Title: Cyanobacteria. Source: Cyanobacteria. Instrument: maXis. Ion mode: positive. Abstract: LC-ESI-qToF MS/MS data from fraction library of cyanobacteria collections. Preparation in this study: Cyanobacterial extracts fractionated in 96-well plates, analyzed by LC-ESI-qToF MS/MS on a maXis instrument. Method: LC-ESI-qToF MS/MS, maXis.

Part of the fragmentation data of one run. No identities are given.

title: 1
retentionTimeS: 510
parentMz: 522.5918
mz: [111.0498, 149.0941, 194.0060, 196.0043, 211.0562, 226.9483, 243.1280, 270.3165, 302.1342, 321.8713, 359.2509, 416.2266, 419.2856, 477.8072, 485.7842, 504.3068, 504.3828, 505.3219, 520.1439, 520.3437, 520.5934, 522.5950]
y: [9, 8, 9, 7, 9, 7, 9, 9, 8, 7, 7, 8, 9, 8, 7, 7, 8, 9, 8, 7, 8, 100]

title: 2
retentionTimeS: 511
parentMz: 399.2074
mz: [150.1286, 156.1303, 168.1484, 175.9773, 232.1327, 245.0775, 249.0379, 265.9657, 290.9036, 296.1308, 300.1377, 316.9447, 321.2144, 341.3055, 347.2250, 365.1444, 377.4506, 383.2651, 383.4639, 397.2417, 397.3024, 399.2110]
y: [2, 2, 2, 2, 2, 1, 2, 2, 1, 2, 2, 1, 2, 2, 3, 2, 2, 2, 2, 2, 2, 100]

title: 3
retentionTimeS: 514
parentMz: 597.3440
mz: [132.0573, 163.1203, 163.1533, 177.1169, 226.9479, 297.2447, 323.0216, 375.1956, 420.8718, 485.2528, 523.7853, 529.8151, 556.9020, 562.8687, 565.2557, 567.2496, 586.8656, 594.2817, 595.1633, 595.2846, 595.3777, 597.3486]
y: [9, 10, 10, 10, 14, 8, 9, 8, 9, 11, 10, 11, 10, 10, 8, 11, 10, 31, 9, 43, 72, 100]

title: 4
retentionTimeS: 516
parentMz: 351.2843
mz: [99.0730, 160.1320, 177.1620, 185.1581, 213.1959, 237.2150, 255.2461, 275.2728, 278.8014, 283.6911, 291.2022, 293.2785, 307.7048, 311.1497, 311.2926, 313.2985, 318.1646, 331.3137, 333.2744, 349.1839, 349.2340, 351.2877]
y: [3, 2, 2, 2, 2, 2, 3, 2, 2, 2, 2, 2, 2, 3, 6, 3, 3, 3, 6, 17, 3, 100]

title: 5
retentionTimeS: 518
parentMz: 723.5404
mz: [192.0042, 204.0515, 283.0181, 351.2981, 355.7512, 367.2508, 373.2675, 374.2778, 378.2091, 390.2559, 392.2865, 392.3120, 396.2590, 416.2509, 430.2993, 507.3012, 588.4390, 636.1967, 644.7594, 654.1833, 655.0897, 723.5414]
y: [9, 8, 10, 11, 11, 10, 100, 25, 8, 8, 9, 9, 9, 8, 8, 9, 8, 9, 9, 8, 10, 73]

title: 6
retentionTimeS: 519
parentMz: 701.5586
mz: [226.0449, 226.9481, 254.9873, 291.2026, 293.2780, 303.0620, 311.2870, 350.6604, 362.9193, 373.2018, 373.2690, 374.2695, 375.2757, 380.8573, 405.1672, 412.3255, 429.2100, 431.1837, 438.2417, 511.4427, 553.9664, 627.2525]
y: [6, 6, 7, 6, 5, 5, 6, 6, 6, 8, 100, 39, 9, 6, 5, 5, 6, 6, 7, 6, 8, 6]

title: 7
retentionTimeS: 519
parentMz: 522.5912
mz: [49.0332, 110.9884, 111.0429, 176.0645, 177.0642, 181.0135, 264.9541, 270.3082, 285.3062, 291.2229, 321.9320, 341.1807, 365.2549, 373.2787, 389.2426, 445.2399, 501.3923, 515.8180, 519.3404, 520.2437, 520.3935, 522.5947]
y: [5, 6, 9, 5, 7, 6, 5, 5, 6, 5, 5, 6, 6, 6, 5, 6, 5, 6, 6, 6, 8, 100]

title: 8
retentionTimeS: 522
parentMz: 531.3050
mz: [175.9536, 195.1191, 229.1344, 324.2214, 327.1631, 337.8361, 356.7277, 362.9230, 399.1364, 413.3120, 419.2243, 435.2261, 437.3421, 442.8953, 456.2554, 463.2540, 496.8385, 510.6866, 528.8365, 529.3279, 529.4034, 531.3099]
y: [6, 6, 6, 9, 5, 6, 6, 6, 6, 6, 7, 6, 6, 5, 7, 7, 7, 5, 7, 13, 7, 100]

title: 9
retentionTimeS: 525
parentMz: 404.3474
mz: [133.0863, 133.9603, 135.1191, 147.9952, 151.1571, 176.9979, 183.1054, 189.0180, 248.1907, 261.1483, 279.2005, 320.2094, 346.3504, 356.2655, 358.1463, 364.9695, 381.1835, 385.7121, 395.0316, 401.2625, 402.2678, 404.3485]
y: [6, 7, 7, 7, 7, 7, 7, 6, 6, 6, 7, 7, 6, 7, 7, 6, 8, 8, 5, 6, 7, 100]

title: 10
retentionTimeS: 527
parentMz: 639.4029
mz: [209.0368, 226.9492, 229.9756, 235.9477, 301.2074, 332.1786, 360.2508, 377.0793, 451.3793, 504.2407, 573.3763, 574.1486, 574.5159, 589.7571, 593.2229, 615.7804, 631.2459, 636.2468, 637.2493, 637.4918, 637.7883, 639.4100]
y: [8, 10, 10, 11, 8, 9, 8, 9, 13, 17, 11, 8, 8, 9, 9, 8, 13, 15, 12, 9, 8, 100]

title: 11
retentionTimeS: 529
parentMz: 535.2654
mz: [405.2042, 433.1992, 433.2424, 434.2463, 435.2521, 436.2572, 446.2433, 447.2183, 448.2234, 459.2194, 461.2311, 461.2726, 474.2392, 475.2373, 505.2576, 506.2338, 507.2747, 508.2744, 518.2271, 532.3717, 533.2538, 535.2704]
y: [2, 2, 2, 2, 4, 3, 2, 5, 2, 2, 2, 2, 5, 2, 4, 2, 6, 4, 2, 2, 64, 100]

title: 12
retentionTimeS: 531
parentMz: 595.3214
mz: [123.0055, 177.1172, 246.0383, 271.1517, 421.2383, 421.3094, 422.2602, 436.2580, 448.2741, 456.8552, 478.3033, 493.2666, 507.2695, 508.2817, 509.2885, 521.2927, 522.2951, 526.2943, 551.2222, 567.2946, 579.2922, 595.3282]
y: [6, 8, 6, 9, 19, 6, 8, 6, 7, 6, 7, 9, 27, 12, 11, 13, 9, 7, 6, 16, 6, 100]

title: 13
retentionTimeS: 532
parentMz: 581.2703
mz: [158.9809, 200.9504, 356.1944, 378.9101, 393.1354, 405.4678, 407.2211, 449.2308, 476.2266, 503.2400, 523.2463, 533.9379, 534.2570, 535.2263, 537.2812, 549.2456, 550.2539, 555.2884, 571.2346, 571.3725, 579.2319, 581.2751]
y: [9, 9, 9, 10, 10, 9, 11, 10, 20, 14, 13, 10, 10, 15, 20, 28, 12, 11, 12, 10, 34, 100]

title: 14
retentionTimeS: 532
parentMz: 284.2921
mz: [93.0713, 139.0104, 149.1367, 153.1679, 161.0529, 171.1400, 177.1622, 186.9769, 187.1022, 205.1917, 248.2379, 272.1851, 284.2945]
y: [6, 8, 5, 5, 6, 7, 5, 7, 5, 6, 6, 5, 100]

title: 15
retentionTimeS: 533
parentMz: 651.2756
mz: [308.2289, 339.2789, 348.1676, 491.2441, 492.2434, 501.2279, 502.2320, 505.2603, 506.2722, 519.2278, 524.2277, 535.2386, 544.4419, 549.2502, 550.2568, 551.2560, 552.2596, 553.2598, 563.2267, 564.2385, 649.4369, 651.2807]
y: [4, 5, 5, 20, 6, 11, 5, 8, 5, 9, 6, 5, 5, 7, 65, 34, 9, 7, 13, 7, 5, 100]

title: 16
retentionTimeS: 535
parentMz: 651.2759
mz: [236.1005, 280.8789, 287.1443, 459.2272, 491.2410, 492.2503, 501.2250, 503.2226, 505.2578, 535.2305, 536.2460, 549.2593, 550.2539, 550.3115, 551.2609, 552.2683, 563.2197, 563.3174, 605.2516, 617.2678, 638.2608, 651.2785]
y: [5, 5, 5, 5, 27, 12, 15, 8, 10, 5, 7, 5, 47, 9, 39, 12, 16, 5, 5, 6, 5, 100]

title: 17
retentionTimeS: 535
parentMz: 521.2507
mz: [213.0992, 271.3185, 405.2083, 406.2105, 419.2226, 421.2435, 433.2057, 433.2410, 434.2450, 435.2493, 439.2876, 447.2101, 448.2248, 459.2508, 462.2364, 464.2395, 475.2518, 476.2570, 493.2584, 495.2579, 503.2435, 521.2528]
y: [3, 3, 4, 5, 9, 4, 4, 4, 12, 5, 3, 3, 6, 3, 4, 4, 4, 9, 15, 4, 3, 100]

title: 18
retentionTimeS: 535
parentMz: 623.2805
mz: [434.2464, 435.2094, 443.0415, 449.2320, 450.2597, 463.2073, 464.2094, 477.2284, 478.2337, 507.2109, 522.1559, 522.2833, 533.2498, 535.2383, 536.2383, 550.2551, 551.2598, 551.3273, 552.2599, 595.2532, 605.3638, 623.2841]
y: [5, 10, 4, 5, 4, 9, 6, 15, 11, 4, 4, 5, 15, 4, 9, 47, 29, 4, 5, 6, 4, 100]

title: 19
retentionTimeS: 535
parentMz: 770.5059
mz: [226.9473, 288.1873, 368.2426, 580.4575, 581.4597, 621.4730, 622.4636, 623.4753, 640.4725, 641.4870, 663.4764, 679.4771, 680.4830, 681.4968, 682.5029, 697.4961, 735.4748, 736.4845, 753.4847, 754.4916, 767.4930, 770.5100]
y: [7, 6, 7, 14, 6, 6, 16, 9, 12, 6, 11, 13, 8, 22, 9, 9, 17, 7, 28, 8, 9, 100]

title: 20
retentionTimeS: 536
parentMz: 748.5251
mz: [149.0554, 275.1994, 276.2021, 292.2273, 293.2114, 294.2147, 310.2381, 311.2310, 328.2488, 346.2588, 396.2415, 441.2598, 583.4702, 600.4863, 709.3787, 710.3831, 711.3820, 712.3753, 712.5015, 730.5224, 731.5214, 748.5306]
y: [7, 7, 5, 5, 34, 5, 7, 5, 8, 7, 4, 8, 4, 4, 63, 27, 18, 6, 4, 17, 9, 100]

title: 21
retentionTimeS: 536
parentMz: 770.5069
mz: [171.0356, 226.9472, 562.4401, 580.4527, 581.4592, 622.4625, 640.4836, 642.4967, 679.4778, 681.5033, 682.4995, 691.4851, 698.5033, 701.3895, 708.4825, 735.4734, 736.4802, 753.4915, 754.4841, 767.5244, 768.5508, 770.5125]
y: [5, 12, 5, 13, 6, 11, 9, 5, 6, 24, 12, 4, 4, 7, 4, 17, 8, 19, 10, 5, 5, 100]

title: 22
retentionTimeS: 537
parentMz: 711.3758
mz: [93.0712, 186.1286, 211.1803, 226.9570, 227.9579, 238.0711, 257.2198, 269.2213, 294.2875, 301.1798, 306.9059, 331.2579, 366.9573, 412.2160, 443.9009, 497.8064, 498.8949, 512.1717, 515.3566, 634.3952, 702.9084, 709.4642]
y: [13, 11, 11, 12, 10, 9, 9, 9, 9, 11, 11, 11, 8, 9, 9, 11, 8, 8, 9, 9, 13, 100]

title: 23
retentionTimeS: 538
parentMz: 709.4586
mz: [183.0649, 226.9492, 299.1041, 301.2040, 437.1796, 441.2966, 443.2387, 486.4508, 535.3087, 573.8389, 579.3779, 604.8065, 626.2406, 667.2383, 668.9102, 671.8320, 705.5031, 706.6017, 706.9403, 707.4587, 707.5155, 709.4626]
y: [4, 4, 4, 5, 5, 4, 4, 4, 3, 4, 4, 4, 4, 5, 4, 4, 5, 4, 5, 4, 5, 100]

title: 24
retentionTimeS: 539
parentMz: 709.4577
mz: [90.0925, 133.0871, 148.0945, 226.9517, 231.0909, 281.9042, 289.0905, 306.3137, 312.0951, 361.2492, 366.1531, 510.8397, 645.0626, 667.4365, 677.7780, 705.5153, 706.4958, 706.5114, 706.6022, 707.4902, 707.5136, 709.4637]
y: [2, 2, 2, 3, 2, 2, 2, 2, 2, 2, 2, 2, 2, 3, 2, 4, 3, 3, 2, 2, 3, 100]

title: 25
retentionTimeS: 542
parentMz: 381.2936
mz: [109.1017, 127.1105, 137.0975, 195.1234, 226.9565, 245.9448, 256.2635, 257.1053, 286.7773, 313.1863, 322.3073, 342.2368, 350.9104, 353.2856, 364.2554, 370.1937, 377.2384, 378.3231, 378.8095, 379.1985, 379.2424, 381.2979]
y: [11, 7, 6, 6, 7, 6, 6, 7, 7, 7, 6, 6, 7, 6, 6, 7, 7, 6, 7, 11, 6, 100]

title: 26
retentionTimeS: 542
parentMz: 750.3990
mz: [150.0532, 215.1441, 227.1806, 285.0442, 288.9215, 292.2396, 311.2556, 326.9007, 582.8379, 623.3610, 653.3287, 679.3753, 683.4380, 693.3507, 694.3523, 709.3801, 710.3823, 711.3763, 712.3881, 714.3902, 746.5394, 748.5292]
y: [4, 5, 5, 5, 5, 5, 5, 4, 5, 5, 4, 4, 6, 12, 6, 100, 62, 52, 27, 6, 5, 14]

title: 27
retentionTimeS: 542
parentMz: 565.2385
mz: [254.1777, 263.1206, 398.1751, 410.2229, 420.2305, 421.2456, 430.9044, 434.2430, 452.2257, 463.1661, 492.2165, 493.2443, 494.2585, 503.2433, 504.2480, 505.2569, 506.2279, 522.2502, 537.2495, 563.3074, 563.3456, 565.2440]
y: [6, 6, 6, 6, 11, 7, 7, 8, 7, 11, 8, 7, 8, 15, 8, 6, 10, 7, 8, 9, 9, 100]

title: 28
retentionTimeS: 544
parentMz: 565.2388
mz: [158.9659, 159.1014, 184.8900, 226.9496, 342.1926, 344.1688, 362.9259, 372.1761, 380.4071, 417.3481, 420.2343, 430.9214, 493.2464, 494.2565, 503.2475, 521.2603, 526.0936, 537.2436, 562.3168, 562.4158, 563.3101, 565.2438]
y: [21, 8, 11, 17, 7, 6, 14, 7, 7, 7, 8, 16, 9, 7, 28, 12, 7, 12, 8, 7, 7, 100]

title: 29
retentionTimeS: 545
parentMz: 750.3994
mz: [258.1626, 276.1925, 299.0184, 339.2205, 353.2219, 360.2475, 488.3494, 548.5040, 570.4119, 693.3618, 709.3802, 709.6553, 710.3808, 711.3768, 711.9517, 712.3798, 713.4006, 713.9753, 714.3967, 747.8505, 748.5411, 750.4009]
y: [2, 2, 3, 2, 3, 2, 3, 3, 2, 5, 100, 2, 31, 40, 3, 23, 3, 3, 6, 3, 4, 7]

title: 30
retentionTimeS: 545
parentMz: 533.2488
mz: [115.0785, 158.9683, 172.1151, 398.8225, 414.2069, 418.1576, 420.2398, 430.2086, 436.2276, 445.1938, 450.2262, 460.2291, 461.2697, 462.2328, 474.2407, 490.2361, 500.2968, 504.2151, 506.2704, 529.8251, 531.2731, 533.2524]
y: [8, 7, 8, 8, 7, 7, 7, 7, 7, 7, 7, 21, 14, 10, 21, 8, 7, 7, 7, 8, 7, 100]

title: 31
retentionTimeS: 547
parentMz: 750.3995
mz: [244.9312, 269.9535, 294.9402, 330.9106, 331.9287, 385.2317, 399.1842, 421.3135, 487.9052, 504.3290, 506.3468, 683.4298, 693.3477, 707.1949, 709.3802, 709.4932, 710.3846, 711.3773, 712.3806, 713.3880, 746.4302, 747.8882]
y: [2, 2, 3, 2, 3, 2, 2, 2, 2, 3, 2, 3, 2, 2, 100, 4, 31, 31, 14, 2, 2, 2]

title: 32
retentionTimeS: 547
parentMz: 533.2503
mz: [158.9633, 243.1031, 348.3127, 433.2355, 435.2180, 435.2470, 447.2063, 450.1586, 460.2239, 462.2181, 463.2776, 474.2425, 475.2493, 476.5768, 476.7592, 498.6530, 507.2743, 508.2665, 517.2202, 519.2591, 531.3827, 533.2533]
y: [11, 10, 9, 13, 10, 16, 10, 10, 12, 9, 15, 18, 14, 9, 10, 9, 16, 11, 11, 10, 24, 100]

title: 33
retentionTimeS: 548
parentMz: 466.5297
mz: [158.9759, 205.1762, 214.2517, 216.0997, 226.9556, 265.1648, 265.9684, 287.2021, 331.9325, 355.2522, 394.3224, 408.8333, 436.7475, 445.2150, 449.7873, 457.7918, 463.3036, 463.3760, 463.7632, 464.2942, 464.4028, 466.5354]
y: [8, 8, 8, 6, 15, 8, 14, 7, 8, 6, 11, 6, 7, 7, 9, 8, 20, 8, 12, 11, 21, 100]

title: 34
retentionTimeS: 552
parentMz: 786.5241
mz: [226.9507, 261.2285, 262.9297, 268.1773, 356.2390, 361.3207, 427.2040, 570.3685, 572.2856, 610.5014, 611.5021, 612.5072, 613.3284, 613.8066, 614.5168, 648.8233, 650.8041, 676.9331, 706.9349, 783.4814, 784.5273, 786.5332]
y: [8, 5, 5, 5, 6, 6, 6, 6, 6, 17, 11, 9, 6, 6, 5, 7, 6, 6, 7, 7, 19, 100]

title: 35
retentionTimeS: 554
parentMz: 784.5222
mz: [220.9451, 510.8783, 574.3207, 595.4736, 610.5012, 610.5518, 611.5070, 612.5067, 636.4758, 654.4770, 655.4969, 693.5068, 695.5164, 697.5190, 706.5245, 722.5411, 749.4948, 751.4982, 767.5066, 768.5118, 782.9274, 784.5285]
y: [4, 5, 4, 4, 11, 4, 5, 4, 7, 6, 5, 8, 17, 4, 4, 5, 7, 4, 8, 7, 5, 100]

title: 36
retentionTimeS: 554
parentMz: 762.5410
mz: [149.0545, 247.2008, 264.2673, 265.2529, 274.2132, 275.1996, 282.2773, 292.2276, 293.2092, 300.2918, 310.2398, 346.2598, 441.2567, 518.4590, 570.5096, 572.5049, 588.5179, 589.5222, 614.4910, 727.5248, 744.5291, 762.5452]
y: [11, 7, 9, 13, 7, 9, 14, 8, 26, 7, 27, 7, 11, 12, 9, 9, 37, 27, 14, 16, 18, 100]

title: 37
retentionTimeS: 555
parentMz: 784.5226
mz: [171.0382, 396.2329, 592.4725, 594.4675, 610.4935, 618.4639, 636.4786, 654.4943, 655.4949, 693.4982, 694.5076, 695.5139, 696.5182, 697.5248, 711.5098, 740.5388, 749.4898, 750.4967, 767.4985, 768.5021, 769.5001, 784.5278]
y: [2, 2, 2, 4, 3, 2, 9, 3, 2, 3, 1, 14, 7, 2, 2, 2, 6, 2, 5, 4, 3, 100]

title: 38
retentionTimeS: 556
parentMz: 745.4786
mz: [162.0139, 170.1128, 183.1402, 270.1200, 315.2284, 385.2307, 386.2279, 441.3005, 501.3204, 503.2277, 505.2585, 549.2307, 652.3125, 693.3359, 696.0862, 709.3810, 710.3746, 724.3342, 725.3438, 743.3525, 743.5610, 745.4794]
y: [7, 9, 8, 7, 7, 16, 9, 8, 9, 11, 9, 9, 8, 12, 9, 83, 13, 11, 14, 10, 7, 100]

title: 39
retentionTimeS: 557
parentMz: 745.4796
mz: [129.9908, 169.0786, 385.2309, 386.2269, 502.2317, 569.4581, 571.4666, 605.8979, 634.3045, 634.3459, 657.3829, 709.3787, 710.3889, 724.3491, 725.3408, 726.3472, 742.3472, 742.4373, 742.5126, 743.3534, 743.4928, 745.4825]
y: [4, 4, 13, 4, 4, 7, 5, 5, 5, 4, 4, 66, 7, 10, 4, 4, 7, 5, 8, 8, 5, 100]

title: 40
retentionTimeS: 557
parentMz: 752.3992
mz: [226.9473, 232.1052, 249.2136, 386.2317, 558.2224, 568.7958, 647.9359, 693.3462, 695.3466, 696.3537, 709.2753, 709.3789, 710.3813, 711.3785, 712.3762, 713.3812, 715.3773, 730.2430, 748.5067, 749.4117, 750.0197, 750.4125]
y: [3, 3, 3, 3, 4, 3, 3, 4, 5, 3, 5, 100, 46, 59, 21, 11, 3, 3, 3, 3, 3, 5]

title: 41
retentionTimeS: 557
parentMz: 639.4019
mz: [117.0918, 158.9630, 311.2092, 314.1844, 357.1145, 364.9272, 394.1771, 435.0346, 435.8278, 451.3071, 485.2220, 570.3115, 573.3284, 575.3842, 591.2900, 602.8546, 618.4209, 636.4868, 637.2666, 637.3980, 637.4606, 639.4004]
y: [8, 7, 7, 8, 9, 7, 8, 9, 8, 8, 9, 6, 7, 7, 7, 7, 6, 8, 6, 6, 6, 100]

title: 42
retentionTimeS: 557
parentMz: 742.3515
mz: [149.1327, 164.0264, 226.9488, 266.9628, 273.1837, 311.2127, 322.2315, 353.1651, 452.2971, 509.5262, 522.6334, 557.6817, 569.4630, 570.4298, 617.3268, 634.3027, 654.9562, 666.5386, 724.3369, 724.5586, 727.4813, 738.9548]
y: [80, 70, 74, 69, 89, 87, 72, 72, 87, 74, 93, 72, 100, 80, 92, 98, 69, 75, 100, 75, 75, 84]

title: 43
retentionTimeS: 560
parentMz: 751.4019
mz: [170.0456, 177.1702, 226.9475, 287.2055, 317.0549, 379.9297, 413.2436, 417.7874, 455.2743, 460.3076, 655.3254, 656.9608, 693.3492, 694.3556, 708.9694, 709.3777, 710.0508, 710.3834, 711.3784, 712.3907, 747.4886, 748.4196]
y: [4, 4, 6, 4, 4, 4, 4, 4, 4, 4, 4, 4, 11, 8, 6, 100, 5, 64, 68, 32, 9, 5]

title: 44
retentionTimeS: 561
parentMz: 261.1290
mz: [117.9615, 135.0012, 204.8255, 219.0824, 235.0011, 238.1296, 240.0098, 245.0745, 259.0762, 259.1163, 259.2849, 261.1305]
y: [4, 3, 3, 4, 5, 3, 3, 3, 3, 11, 5, 100]

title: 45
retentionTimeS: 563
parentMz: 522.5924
mz: [223.1486, 230.9637, 264.2596, 270.3168, 295.3059, 299.1385, 382.1905, 434.2459, 449.2255, 463.2325, 475.2519, 485.2838, 492.2888, 493.2623, 494.2610, 497.0740, 501.3341, 520.2380, 520.3069, 520.5817, 520.9154, 522.5978]
y: [1, 1, 1, 2, 1, 1, 1, 2, 2, 1, 2, 1, 1, 4, 2, 1, 1, 2, 2, 3, 1, 100]

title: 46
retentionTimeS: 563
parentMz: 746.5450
mz: [158.9581, 180.0293, 226.9494, 233.1922, 247.2039, 259.8247, 268.2361, 337.9238, 388.8559, 470.9146, 487.1797, 613.8165, 652.6973, 671.4142, 693.3602, 705.6233, 708.4493, 709.3765, 710.3842, 711.3716, 743.4441, 746.5507]
y: [5, 5, 7, 5, 5, 6, 5, 5, 6, 8, 5, 6, 5, 5, 8, 6, 7, 100, 28, 13, 7, 15]

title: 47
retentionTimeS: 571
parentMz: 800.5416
mz: [226.9525, 288.9179, 320.8651, 321.8748, 325.0570, 340.2942, 350.8952, 429.2017, 441.2941, 446.8792, 511.3661, 526.9199, 527.9163, 574.3147, 624.5171, 625.5166, 626.5279, 630.4117, 666.5320, 706.4910, 731.4440, 800.5486]
y: [6, 3, 4, 4, 4, 6, 3, 4, 3, 3, 4, 3, 3, 4, 25, 16, 4, 4, 3, 4, 3, 100]

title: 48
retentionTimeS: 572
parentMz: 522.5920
mz: [134.0939, 142.9353, 170.9811, 184.8872, 265.2813, 267.1648, 270.3149, 271.3155, 272.3229, 291.1516, 298.3097, 306.1429, 375.1266, 386.2518, 436.7184, 451.1894, 464.5223, 485.2901, 503.4935, 520.5052, 520.5795, 522.5959]
y: [3, 3, 3, 5, 3, 2, 5, 3, 4, 2, 2, 3, 2, 3, 2, 3, 2, 3, 2, 2, 4, 100]

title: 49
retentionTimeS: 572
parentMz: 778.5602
mz: [252.2650, 264.2675, 265.2506, 282.2782, 283.2803, 300.2917, 301.2936, 326.2677, 520.5069, 548.5000, 549.5155, 566.5135, 567.5266, 584.5226, 585.5314, 586.5319, 602.5359, 603.5358, 604.5264, 760.5533, 761.5596, 778.5687]
y: [19, 11, 17, 45, 13, 28, 8, 7, 10, 9, 8, 16, 6, 22, 13, 12, 100, 36, 10, 12, 6, 46]

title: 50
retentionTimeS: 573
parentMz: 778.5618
mz: [100.0402, 226.9519, 264.2667, 265.2510, 266.2514, 267.2340, 282.2787, 283.2860, 300.2870, 301.2991, 318.2901, 510.9295, 548.4977, 566.5126, 584.5198, 585.5297, 602.5352, 603.5383, 604.5403, 605.5357, 760.5512, 778.5621]
y: [3, 4, 10, 10, 4, 6, 12, 4, 3, 3, 3, 3, 4, 14, 22, 5, 100, 28, 4, 4, 8, 50]

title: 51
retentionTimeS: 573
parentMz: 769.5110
mz: [149.1013, 158.9582, 179.1438, 226.9512, 230.9365, 292.1644, 362.9258, 396.2390, 430.9202, 450.8300, 463.1812, 490.8504, 498.8946, 545.2642, 551.8088, 564.3528, 566.8864, 636.4771, 679.5284, 748.5139, 766.5398, 769.5191]
y: [13, 8, 8, 40, 9, 9, 16, 9, 13, 9, 9, 12, 11, 8, 9, 8, 12, 12, 9, 14, 21, 100]

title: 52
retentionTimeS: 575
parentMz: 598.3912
mz: [158.9608, 226.9525, 264.1221, 294.9471, 304.1404, 320.0919, 322.1963, 322.2427, 338.3229, 382.2257, 472.2850, 491.1990, 505.2010, 587.4175, 587.9004, 592.5159, 595.3831, 595.4729, 595.9169, 596.3881, 596.4470, 596.8747]
y: [24, 20, 24, 21, 21, 26, 21, 21, 20, 21, 23, 23, 21, 44, 24, 24, 100, 28, 25, 55, 25, 23]

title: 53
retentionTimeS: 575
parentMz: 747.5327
mz: [102.9818, 119.0861, 201.0519, 216.9167, 226.9507, 240.9049, 251.0869, 369.2405, 430.9353, 553.8727, 583.4911, 613.3343, 653.3586, 655.3138, 693.3435, 694.3425, 698.6939, 709.3798, 710.3841, 711.3777, 712.3861, 745.4919]
y: [3, 3, 3, 3, 4, 3, 3, 3, 3, 3, 3, 3, 3, 3, 7, 4, 3, 100, 36, 33, 3, 3]

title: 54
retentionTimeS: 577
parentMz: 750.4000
mz: [129.0691, 203.1681, 326.9577, 334.2422, 496.3617, 623.6582, 678.7985, 693.3431, 694.3518, 695.3314, 709.3784, 710.3826, 710.5606, 711.3783, 711.9656, 712.3818, 713.3909, 746.8391, 747.5274, 748.8552, 750.4035]
y: [2, 2, 2, 2, 2, 2, 2, 7, 2, 2, 100, 54, 2, 38, 3, 22, 5, 2, 2, 3, 5]

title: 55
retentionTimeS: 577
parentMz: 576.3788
mz: [158.9631, 226.9523, 226.9733, 306.9023, 318.8857, 334.2131, 345.9058, 372.1717, 402.7946, 415.3820, 435.3047, 442.8657, 447.2113, 552.2387, 565.8839, 566.3965, 567.5248, 573.9099, 574.2804, 574.3763, 574.4075, 576.3846]
y: [10, 14, 11, 11, 10, 9, 9, 10, 10, 9, 9, 10, 9, 10, 10, 9, 9, 15, 13, 10, 23, 100]

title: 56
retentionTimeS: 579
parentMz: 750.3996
mz: [250.1731, 635.4537, 653.3154, 676.2915, 693.3461, 695.3486, 696.3673, 709.2888, 709.3801, 710.3842, 711.3794, 711.5311, 712.3823, 746.8567, 747.5234, 747.8519, 748.4979, 750.4020]
y: [2, 2, 3, 2, 2, 6, 3, 3, 100, 31, 57, 2, 27, 3, 4, 2, 3, 4]

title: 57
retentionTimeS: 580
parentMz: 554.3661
mz: [111.1206, 166.0928, 200.9476, 336.2664, 418.8580, 472.9516, 499.3669, 516.1664, 537.0145, 540.3265, 540.4827, 543.3869, 543.8817, 550.5944, 550.6364, 551.3548, 551.4872, 551.8951, 552.3635, 552.6044, 552.6512, 554.3718]
y: [5, 5, 4, 5, 6, 5, 5, 5, 5, 5, 5, 18, 8, 5, 6, 38, 8, 11, 22, 5, 5, 100]

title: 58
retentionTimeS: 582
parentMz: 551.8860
mz: [161.0175, 178.1252, 226.9526, 244.1563, 245.1151, 270.2676, 281.9377, 298.1689, 312.3203, 326.0986, 387.0582, 439.3467, 481.2550, 495.7619, 519.9761, 534.7015, 539.5142, 541.4048, 543.8812, 548.4575, 548.8537, 550.3281]
y: [57, 55, 71, 60, 59, 57, 48, 57, 67, 52, 47, 47, 100, 51, 52, 48, 52, 53, 55, 57, 73, 68]

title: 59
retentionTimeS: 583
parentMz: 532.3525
mz: [144.0749, 166.0952, 177.1118, 188.1052, 211.1168, 226.9538, 232.1207, 254.1357, 330.2431, 343.1870, 446.2903, 481.2631, 500.3187, 521.3665, 521.8670, 529.3138, 529.4268, 529.8162, 529.8798, 530.3885, 530.8194, 532.3582]
y: [19, 10, 8, 11, 8, 10, 10, 10, 9, 9, 10, 10, 8, 11, 11, 17, 8, 10, 8, 16, 8, 100]

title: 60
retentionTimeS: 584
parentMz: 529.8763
mz: [122.0670, 133.0863, 158.9607, 226.9514, 232.1358, 243.0286, 274.0993, 291.2500, 362.3469, 383.3393, 389.2184, 395.2276, 402.3437, 462.8387, 511.4020, 513.2806, 521.3671, 525.2781, 527.2943, 527.3925, 528.3342, 529.8786]
y: [40, 35, 38, 72, 38, 37, 38, 39, 38, 40, 38, 73, 41, 38, 55, 40, 100, 38, 51, 92, 38, 43]

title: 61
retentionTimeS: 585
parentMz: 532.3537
mz: [122.1000, 185.8871, 226.9516, 250.0881, 254.1441, 268.2068, 329.2493, 387.3733, 397.0199, 397.2380, 403.1486, 432.4280, 465.2210, 521.8677, 522.3521, 529.3206, 529.3644, 529.8784, 530.3204, 530.3840, 530.5043, 532.3557]
y: [9, 8, 8, 8, 9, 9, 11, 8, 8, 8, 8, 8, 9, 8, 10, 8, 8, 12, 8, 23, 25, 100]

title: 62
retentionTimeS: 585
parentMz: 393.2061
mz: [158.9607, 227.1984, 245.1088, 251.1216, 327.8871, 329.2419, 344.2682, 350.2878, 353.2829, 391.2433, 393.2095]
y: [6, 6, 8, 10, 8, 6, 6, 6, 8, 6, 100]

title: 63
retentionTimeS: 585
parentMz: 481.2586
mz: [75.0434, 95.1196, 138.8179, 140.9601, 158.9758, 195.1247, 199.1178, 200.9587, 226.2454, 232.8945, 242.9272, 254.2866, 311.1851, 345.8913, 411.2430, 448.3445, 451.2232, 464.5236, 464.7546, 467.4143, 479.3022, 481.2638]
y: [16, 13, 13, 14, 16, 15, 12, 13, 13, 12, 12, 11, 12, 12, 13, 14, 12, 12, 14, 13, 16, 100]
